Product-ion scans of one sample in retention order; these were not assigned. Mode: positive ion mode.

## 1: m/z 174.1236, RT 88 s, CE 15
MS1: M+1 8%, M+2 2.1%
(111.9827, 219)
(113.9635, 229)
(120.9942, 175)
(130.0314, 295)
(130.0636, 1000)
(132.0422, 229)
(133.0492, 261)
(158.0613, 240)
(159.9645, 459)
(174.1243, 535)

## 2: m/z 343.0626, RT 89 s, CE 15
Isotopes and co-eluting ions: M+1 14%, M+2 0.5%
(136.9331, 282)
(145.0653, 260)
(166.0824, 412)
(167.0363, 275)
(168.0669, 336)
(168.1015, 297)
(186.9702, 397)
(240.9670, 313)
(264.9998, 366)
(343.0594, 1000)

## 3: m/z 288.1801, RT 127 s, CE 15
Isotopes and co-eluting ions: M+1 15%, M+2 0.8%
(108.0447, 197)
(129.0587, 179)
(129.0709, 141)
(149.0431, 141)
(152.1072, 197)
(170.0613, 164)
(213.1033, 192)
(238.0833, 151)
(243.1224, 159)
(288.1809, 1000)

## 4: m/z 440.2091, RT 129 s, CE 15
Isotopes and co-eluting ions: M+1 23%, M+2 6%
(133.0628, 573)
(136.0752, 677)
(219.1035, 746)
(227.0784, 573)
(263.0499, 677)
(264.1255, 723)
(265.1027, 589)
(265.1119, 1000)
(267.1195, 751)
(272.0170, 573)

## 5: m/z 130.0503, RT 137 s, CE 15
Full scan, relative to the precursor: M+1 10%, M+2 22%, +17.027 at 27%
(106.0664, 214)
(130.0511, 1000)

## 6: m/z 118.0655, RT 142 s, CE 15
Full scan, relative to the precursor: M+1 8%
(117.4636, 308)
(118.0638, 1000)
(118.0682, 317)

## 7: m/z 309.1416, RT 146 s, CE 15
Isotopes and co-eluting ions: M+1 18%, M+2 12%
(105.0724, 315)
(121.0709, 382)
(124.0045, 398)
(131.0504, 342)
(152.1100, 406)
(172.0078, 1000)
(188.0375, 455)
(212.0877, 927)
(230.0692, 553)
(251.2020, 398)

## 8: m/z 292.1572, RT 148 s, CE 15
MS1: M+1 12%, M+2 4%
(110.8701, 168)
(120.0802, 162)
(121.0645, 159)
(123.0433, 220)
(129.0806, 177)
(144.1022, 234)
(147.0424, 150)
(213.9728, 183)
(234.1498, 193)
(292.1557, 1000)

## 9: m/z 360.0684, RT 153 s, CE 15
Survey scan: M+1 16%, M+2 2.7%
(128.0046, 960)
(135.1190, 733)
(144.0430, 693)
(155.9987, 907)
(188.0681, 669)
(207.1095, 693)
(281.1266, 640)
(285.9909, 547)
(303.1114, 1000)
(325.0792, 613)

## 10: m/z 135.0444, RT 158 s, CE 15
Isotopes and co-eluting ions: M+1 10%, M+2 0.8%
(109.9487, 1000)

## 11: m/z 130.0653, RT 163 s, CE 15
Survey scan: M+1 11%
(115.0531, 548)
(130.0662, 1000)

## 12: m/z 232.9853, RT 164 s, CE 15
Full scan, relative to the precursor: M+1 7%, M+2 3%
(121.0663, 823)
(128.0618, 696)
(133.0094, 551)
(141.0711, 594)
(143.0865, 1000)
(156.0789, 696)
(181.8198, 565)
(187.2019, 681)
(190.0903, 580)
(207.1142, 957)

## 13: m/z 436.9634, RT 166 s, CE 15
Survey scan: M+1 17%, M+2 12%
(152.9863, 364)
(170.0266, 418)
(220.1847, 294)
(260.0521, 333)
(260.1125, 461)
(260.1231, 409)
(260.1328, 1000)
(261.1473, 325)
(262.1366, 408)
(263.0898, 952)

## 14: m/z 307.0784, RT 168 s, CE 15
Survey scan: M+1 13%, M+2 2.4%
(104.1342, 87)
(147.0122, 295)
(147.9825, 983)
(163.0072, 1000)
(175.9780, 73)
(183.0715, 68)
(202.9647, 72)
(226.9679, 147)
(226.9763, 111)
(240.2697, 79)

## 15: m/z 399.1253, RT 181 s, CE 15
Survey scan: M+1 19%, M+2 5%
(105.0699, 143)
(185.1088, 133)
(211.0941, 147)
(223.0625, 234)
(223.0905, 381)
(223.0985, 240)
(224.0930, 237)
(227.1251, 1000)
(251.0044, 164)
(269.0363, 171)

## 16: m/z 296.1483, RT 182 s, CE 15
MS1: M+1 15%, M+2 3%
(114.9508, 698)
(121.9806, 566)
(135.0428, 542)
(145.1028, 570)
(158.9715, 1000)
(167.0028, 513)
(195.1143, 570)
(204.0694, 612)
(225.0484, 584)
(257.0819, 655)

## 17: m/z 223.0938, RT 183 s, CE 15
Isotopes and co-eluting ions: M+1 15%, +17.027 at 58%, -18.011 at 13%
(113.9793, 458)
(121.0098, 424)
(122.0385, 525)
(135.0126, 420)
(135.0823, 915)
(136.0167, 831)
(139.0409, 407)
(144.9933, 746)
(181.0518, 1000)
(209.0759, 559)

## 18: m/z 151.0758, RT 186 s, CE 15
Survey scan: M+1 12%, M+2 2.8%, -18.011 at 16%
(122.0071, 1000)

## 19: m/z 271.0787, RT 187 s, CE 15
(115.0547, 1000)
(133.9824, 385)
(151.0318, 519)
(159.0748, 471)
(168.9834, 442)
(169.9583, 414)
(181.0756, 721)
(183.1141, 394)
(202.8822, 394)
(230.0684, 481)

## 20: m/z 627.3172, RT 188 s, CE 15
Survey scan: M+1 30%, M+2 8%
(123.0429, 50)
(152.1067, 93)
(189.0542, 343)
(190.0570, 55)
(274.1432, 1000)
(275.1458, 343)
(450.1744, 274)
(451.1781, 214)
(569.3170, 98)
(627.3184, 573)

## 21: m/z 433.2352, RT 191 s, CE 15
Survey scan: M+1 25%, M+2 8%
(103.0548, 714)
(123.1178, 714)
(139.9813, 730)
(202.0357, 635)
(209.9785, 619)
(257.0789, 1000)
(273.0822, 730)
(403.0809, 730)
(415.1136, 651)
(433.2305, 651)

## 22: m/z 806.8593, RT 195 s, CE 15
(362.1009, 493)
(499.8820, 548)
(519.5779, 466)
(544.1353, 644)
(551.2228, 534)
(579.2567, 534)
(659.2208, 548)
(691.3640, 1000)
(708.1068, 753)
(775.3552, 562)

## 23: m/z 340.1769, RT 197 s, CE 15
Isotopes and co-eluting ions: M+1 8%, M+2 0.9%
(132.0353, 769)
(167.0819, 872)
(167.1182, 820)
(184.9782, 949)
(185.0618, 1000)
(196.0999, 923)
(212.9648, 820)
(215.0072, 1000)
(225.0115, 769)
(241.1111, 897)

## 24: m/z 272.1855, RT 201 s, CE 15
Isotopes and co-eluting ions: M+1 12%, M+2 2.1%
(174.9696, 94)
(175.0193, 100)
(176.9638, 1000)
(177.9662, 112)
(189.9706, 348)
(190.9771, 224)
(192.9927, 147)
(228.1047, 90)
(233.0161, 116)
(259.1795, 151)

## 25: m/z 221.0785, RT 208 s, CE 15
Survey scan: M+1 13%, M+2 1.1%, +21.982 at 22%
(109.1049, 844)
(138.9642, 755)
(147.0397, 800)
(155.9128, 1000)
(165.8550, 733)
(165.9282, 822)
(174.0235, 1000)
(174.8974, 711)
(178.0781, 755)
(178.0881, 711)

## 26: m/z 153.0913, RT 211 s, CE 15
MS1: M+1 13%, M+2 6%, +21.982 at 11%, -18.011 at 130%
(108.0800, 1000)

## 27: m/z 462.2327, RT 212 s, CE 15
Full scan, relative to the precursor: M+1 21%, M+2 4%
(223.1058, 113)
(233.1045, 129)
(247.1533, 103)
(274.1279, 88)
(285.9291, 98)
(286.2047, 186)
(288.3400, 115)
(320.1409, 92)
(395.2368, 92)
(462.2352, 1000)

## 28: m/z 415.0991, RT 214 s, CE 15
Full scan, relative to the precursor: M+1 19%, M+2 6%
(120.0793, 920)
(176.1062, 698)
(199.0863, 540)
(209.8683, 746)
(216.9517, 540)
(221.1281, 651)
(231.0516, 746)
(273.0752, 1000)
(298.0846, 698)
(332.2263, 571)

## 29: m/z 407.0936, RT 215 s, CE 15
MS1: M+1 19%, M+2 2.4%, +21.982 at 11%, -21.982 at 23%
(143.0826, 450)
(187.0858, 438)
(191.1088, 500)
(216.9974, 438)
(231.0980, 438)
(233.1166, 650)
(244.8012, 1000)
(249.8364, 475)
(257.8436, 462)
(361.1967, 450)

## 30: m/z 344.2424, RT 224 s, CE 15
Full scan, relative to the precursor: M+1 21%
(112.9905, 366)
(119.0858, 482)
(147.8331, 438)
(159.0694, 375)
(180.8186, 482)
(230.0025, 482)
(244.8501, 411)
(269.9032, 357)
(335.6952, 420)
(344.2452, 1000)

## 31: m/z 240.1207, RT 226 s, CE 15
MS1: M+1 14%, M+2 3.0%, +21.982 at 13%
(122.9153, 487)
(135.9593, 1000)
(136.9037, 432)
(143.0233, 514)
(149.9077, 514)
(150.9118, 536)
(154.9452, 595)
(169.9272, 514)
(182.8474, 919)
(224.1029, 487)

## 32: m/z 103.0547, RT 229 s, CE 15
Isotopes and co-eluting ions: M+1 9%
(103.0540, 1000)

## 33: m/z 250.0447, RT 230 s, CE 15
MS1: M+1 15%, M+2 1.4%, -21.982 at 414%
(110.9766, 191)
(132.9047, 706)
(137.0575, 1000)
(137.0620, 405)
(149.0979, 275)
(149.9066, 418)
(152.8632, 173)
(190.9321, 454)
(193.0980, 371)
(212.9520, 245)

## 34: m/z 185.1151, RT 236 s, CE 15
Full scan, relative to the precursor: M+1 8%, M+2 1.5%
(101.9131, 562)
(107.9912, 1000)
(131.0513, 404)
(135.9539, 491)
(137.8873, 544)
(137.9654, 386)
(141.0697, 491)
(150.0657, 526)
(152.9295, 509)
(176.0233, 456)

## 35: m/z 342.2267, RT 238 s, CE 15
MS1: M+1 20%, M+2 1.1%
(130.0647, 316)
(131.9781, 386)
(135.1194, 605)
(145.1031, 589)
(153.0575, 342)
(169.0852, 453)
(169.0997, 649)
(199.1793, 1000)
(206.1181, 351)
(301.9345, 342)

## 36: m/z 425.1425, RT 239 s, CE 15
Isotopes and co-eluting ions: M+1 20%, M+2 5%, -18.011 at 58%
(103.0554, 761)
(153.0561, 1000)
(156.9950, 783)
(193.0388, 804)
(200.0358, 891)
(203.1058, 783)
(208.0097, 804)
(222.0773, 826)
(322.1069, 609)
(381.1467, 1000)

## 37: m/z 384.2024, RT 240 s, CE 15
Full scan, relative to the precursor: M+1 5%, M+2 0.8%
(132.0001, 1000)
(194.1171, 617)
(205.0276, 617)
(265.8473, 469)
(303.7032, 494)
(321.7910, 481)
(353.9379, 506)
(370.7607, 667)
(376.7585, 481)
(377.6923, 506)

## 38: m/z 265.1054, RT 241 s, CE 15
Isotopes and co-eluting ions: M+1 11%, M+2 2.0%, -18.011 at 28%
(121.0108, 432)
(142.0748, 466)
(150.9145, 420)
(166.9319, 420)
(167.1522, 375)
(185.0216, 511)
(189.0730, 375)
(191.0332, 580)
(202.0963, 523)
(214.0653, 1000)

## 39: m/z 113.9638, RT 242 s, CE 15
(114.0669, 1000)

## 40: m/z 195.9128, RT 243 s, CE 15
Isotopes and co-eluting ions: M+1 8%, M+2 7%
(108.0459, 420)
(113.9655, 577)
(115.9666, 423)
(118.9224, 399)
(132.9004, 404)
(137.1313, 378)
(166.0754, 1000)
(167.0809, 385)
(169.0237, 308)
(178.1216, 423)

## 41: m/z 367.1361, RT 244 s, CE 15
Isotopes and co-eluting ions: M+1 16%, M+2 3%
(128.0131, 475)
(149.0916, 561)
(191.1068, 1000)
(195.0275, 600)
(207.0364, 580)
(211.1133, 812)
(249.0130, 888)
(298.1762, 690)
(328.2027, 562)
(335.7914, 650)

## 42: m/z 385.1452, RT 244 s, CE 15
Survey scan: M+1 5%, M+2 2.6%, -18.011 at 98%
(112.8986, 651)
(149.9778, 651)
(167.1295, 1000)
(189.0519, 768)
(209.1205, 855)
(211.0930, 674)
(259.9935, 791)
(262.2317, 651)
(270.1906, 698)
(293.8341, 651)

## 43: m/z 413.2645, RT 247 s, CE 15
(150.0917, 67)
(153.0201, 90)
(153.0241, 366)
(179.0376, 173)
(183.0246, 59)
(191.0353, 202)
(192.0420, 67)
(207.1530, 63)
(209.0481, 610)
(227.0599, 1000)

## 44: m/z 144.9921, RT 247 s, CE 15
(115.0563, 319)
(116.0618, 638)
(129.0712, 1000)

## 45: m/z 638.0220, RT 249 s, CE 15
(141.1022, 444)
(145.0614, 313)
(159.1120, 383)
(175.1171, 329)
(175.1224, 374)
(214.0826, 410)
(285.1578, 722)
(486.3113, 403)
(543.3276, 1000)
(638.0237, 469)

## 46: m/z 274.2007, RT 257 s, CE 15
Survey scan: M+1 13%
(129.0681, 195)
(130.0654, 1000)
(131.0687, 217)
(133.9125, 180)
(170.0276, 283)
(195.9112, 175)
(203.0061, 196)
(220.2410, 196)
(229.1912, 335)
(230.1417, 206)

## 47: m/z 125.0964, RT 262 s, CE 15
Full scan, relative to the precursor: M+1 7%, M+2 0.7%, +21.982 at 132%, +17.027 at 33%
(125.0714, 1000)

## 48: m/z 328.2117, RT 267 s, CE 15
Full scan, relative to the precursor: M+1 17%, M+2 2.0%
(142.9794, 427)
(149.0757, 377)
(173.9734, 443)
(189.8650, 459)
(209.8734, 1000)
(216.1378, 607)
(223.0977, 525)
(227.8835, 804)
(240.8803, 672)
(249.1222, 558)

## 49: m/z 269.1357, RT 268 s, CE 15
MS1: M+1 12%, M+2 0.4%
(106.9129, 539)
(141.0595, 683)
(147.1467, 524)
(156.9049, 587)
(183.1187, 793)
(187.0391, 683)
(217.0835, 619)
(219.0374, 746)
(262.7960, 1000)
(263.7877, 778)

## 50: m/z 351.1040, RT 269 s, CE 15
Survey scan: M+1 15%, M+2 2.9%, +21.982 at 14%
(148.1208, 482)
(153.0681, 500)
(172.0023, 607)
(188.8414, 500)
(204.1147, 732)
(229.1351, 1000)
(249.0864, 500)
(337.0920, 607)
(347.1103, 589)
(348.0547, 929)

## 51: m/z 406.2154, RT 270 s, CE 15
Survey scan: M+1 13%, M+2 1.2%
(145.0962, 519)
(153.0612, 889)
(161.0601, 537)
(213.0929, 1000)
(232.1349, 889)
(233.1486, 903)
(233.1554, 855)
(266.3246, 481)
(287.0387, 685)
(315.3164, 463)

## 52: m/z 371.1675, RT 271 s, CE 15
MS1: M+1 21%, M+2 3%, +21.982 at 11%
(144.9935, 951)
(147.9944, 732)
(183.9808, 829)
(221.8851, 756)
(245.0842, 683)
(252.0582, 708)
(311.6703, 780)
(318.8923, 1000)
(324.1223, 732)
(357.1067, 902)

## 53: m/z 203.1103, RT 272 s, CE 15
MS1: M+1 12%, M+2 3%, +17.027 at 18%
(105.0145, 812)
(105.0723, 542)
(117.0702, 500)
(128.9296, 625)
(129.0698, 938)
(160.1958, 792)
(164.9355, 708)
(172.8597, 1000)
(175.1084, 729)
(201.0800, 583)

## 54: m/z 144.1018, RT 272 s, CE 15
(104.2440, 1000)
(144.1034, 1000)

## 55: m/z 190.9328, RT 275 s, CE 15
(103.0554, 610)
(110.9464, 366)
(135.0791, 1000)
(173.0983, 439)

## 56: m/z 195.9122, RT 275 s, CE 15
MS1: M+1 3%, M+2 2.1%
(113.9933, 362)
(129.0711, 535)
(133.0634, 1000)
(134.0940, 396)
(135.0925, 621)
(137.0480, 345)
(153.0684, 391)
(153.0890, 724)
(154.0598, 414)
(163.0869, 569)

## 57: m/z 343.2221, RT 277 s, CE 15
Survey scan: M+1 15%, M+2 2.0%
(119.9265, 354)
(144.1001, 216)
(155.0180, 313)
(169.1037, 204)
(182.1166, 388)
(191.9900, 218)
(280.0977, 231)
(285.7701, 286)
(325.3548, 293)
(343.2229, 1000)

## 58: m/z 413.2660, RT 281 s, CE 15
(133.1008, 603)
(180.0486, 844)
(221.0785, 1000)
(247.0967, 534)
(270.8339, 551)
(286.7195, 723)
(296.3667, 517)
(296.7121, 534)
(297.8759, 792)
(349.3150, 517)

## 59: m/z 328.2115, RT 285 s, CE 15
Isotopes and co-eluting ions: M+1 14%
(115.0575, 328)
(155.0205, 320)
(192.1617, 303)
(209.8750, 992)
(243.7773, 312)
(243.7903, 344)
(249.0031, 320)
(260.0401, 369)
(298.9398, 344)
(328.2095, 1000)

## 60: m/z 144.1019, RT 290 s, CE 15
(144.1017, 1000)

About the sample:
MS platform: Waters SYNAPT G2-S
